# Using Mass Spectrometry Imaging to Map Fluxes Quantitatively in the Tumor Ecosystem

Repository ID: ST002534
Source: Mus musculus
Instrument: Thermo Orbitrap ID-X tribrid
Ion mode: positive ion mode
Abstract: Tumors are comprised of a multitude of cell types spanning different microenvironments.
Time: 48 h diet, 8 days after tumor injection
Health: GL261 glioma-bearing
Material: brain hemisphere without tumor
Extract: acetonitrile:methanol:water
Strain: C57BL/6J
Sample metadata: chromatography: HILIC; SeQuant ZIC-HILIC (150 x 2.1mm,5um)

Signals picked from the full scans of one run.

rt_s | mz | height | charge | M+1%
109 | 494.324 | 2.3e4 | - | -
109 | 504.367 | 2.3e4 | - | -
109 | 505.370 | 2.3e4 | - | -
109 | 512.394 | 2.3e4 | - | -
109 | 483.318 | 2.1e4 | - | -
109 | 382.344 | 2.1e4 | - | -
109 | 503.363 | 1.8e4 | - | -
109 | 380.337 | 1.6e4 | - | -
109 | 502.360 | 1.3e4 | - | -
109 | 93.045 | 1.3e4 | - | -
109 | 381.341 | 1.2e4 | - | -
109 | 125.071 | 1.0e4 | - | -
109 | 90.021 | 9.0e3 | - | -
109 | 410.376 | 7.5e3 | - | -
109 | 421.342 | 7.4e3 | - | -
109 | 222.149 | 7.2e3 | - | -
109 | 108.068 | 6.7e3 | - | -
109 | 97.076 | 6.1e3 | - | -
109 | 113.060 | 5.6e3 | - | -
109 | 284.187 | 5.0e3 | - | -
109 | 198.149 | 4.9e3 | - | -
111 | 636.166 | 4.6e4 | - | -
111 | 120.081 | 3.4e4 | - | -
111 | 203.139 | 3.0e4 | - | -
111 | 152.071 | 2.5e4 | - | -
111 | 119.060 | 2.4e4 | - | -
111 | 170.117 | 2.2e4 | - | -
111 | 166.086 | 2.2e4 | - | -
111 | 302.305 | 1.4e4 | - | -
111 | 124.087 | 1.2e4 | - | -
111 | 111.055 | 8.5e3 | - | -
111 | 72.081 | 7.3e3 | - | -
111 | 180.102 | 7.1e3 | - | -
111 | 110.071 | 6.6e3 | - | -
111 | 106.040 | 4.3e3 | - | -
112 | 105.045 | 7.2e4 | - | -
112 | 657.235 | 6.4e4 | 1 | 40
112 | 136.062 | 5.6e4 | - | -
112 | 260.161 | 3.3e4 | - | -
112 | 104.071 | 2.2e4 | - | -
112 | 242.284 | 2.1e4 | - | -
112 | 156.102 | 1.5e4 | - | -
112 | 116.071 | 1.5e4 | - | -
112 | 118.086 | 1.4e4 | - | -
112 | 127.072 | 1.2e4 | - | -
112 | 83.060 | 1.2e4 | - | -
112 | 304.312 | 9.4e3 | - | -
112 | 139.075 | 8.6e3 | - | -
112 | 115.087 | 6.5e3 | - | -
112 | 80.024 | 6.1e3 | - | -
112 | 182.081 | 5.9e3 | - | -
114 | 104.037 | 5.3e4 | - | -
114 | 220.112 | 3.3e4 | - | -
114 | 88.022 | 2.9e4 | - | -
114 | 106.053 | 1.6e4 | - | -
114 | 550.629 | 1.6e4 | - | -
114 | 381.259 | 1.5e4 | - | -
114 | 408.287 | 1.3e4 | - | -
114 | 260.186 | 1.3e4 | - | -
114 | 193.055 | 1.2e4 | - | -
114 | 414.333 | 1.2e4 | - | -
114 | 257.117 | 1.1e4 | - | -
114 | 262.192 | 9.8e3 | - | -
114 | 132.102 | 8.9e3 | - | -
114 | 128.071 | 6.3e3 | - | -
114 | 93.034 | 5.4e3 | - | -
116 | 255.110 | 6.9e4 | - | -
116 | 254.107 | 1.3e4 | - | -
116 | 121.086 | 1.0e4 | - | -
116 | 264.199 | 1.0e4 | - | -
116 | 311.127 | 8.3e3 | - | -
116 | 107.060 | 6.3e3 | - | -
116 | 233.915 | 6.2e3 | - | -
116 | 160.097 | 4.1e3 | - | -
116 | 132.138 | 3.9e3 | - | -
116 | 235.913 | 3.2e3 | - | -
116 | 104.107 | 2.7e3 | - | -
118 | 90.055 | 3.8e4 | - | -
118 | 324.092 | 1.7e4 | - | -
118 | 221.115 | 1.1e4 | - | -
118 | 246.114 | 1.1e4 | - | -
118 | 181.064 | 8.8e3 | - | -
118 | 615.458 | 8.5e3 | - | -
118 | 90.054 | 7.0e3 | - | -
118 | 320.149 | 6.3e3 | - | -
118 | 744.554 | 6.0e3 | - | -
118 | 811.684 | 5.7e3 | - | -
118 | 203.183 | 3.9e3 | - | -
118 | 79.029 | 2.9e3 | - | -
120 | 212.092 | 4.9e4 | - | -
120 | 242.100 | 4.4e4 | 1 | 13
120 | 202.104 | 2.7e4 | - | -
120 | 321.145 | 1.4e4 | - | -
120 | 184.095 | 1.3e4 | - | -
120 | 319.139 | 3.5e3 | - | -
120 | 707.542 | 3.2e3 | - | -
120 | 323.095 | 3.0e3 | - | -
121 | 89.060 | 8.2e3 | - | -
121 | 318.135 | 5.2e3 | - | -
121 | 172.116 | 4.5e3 | - | -
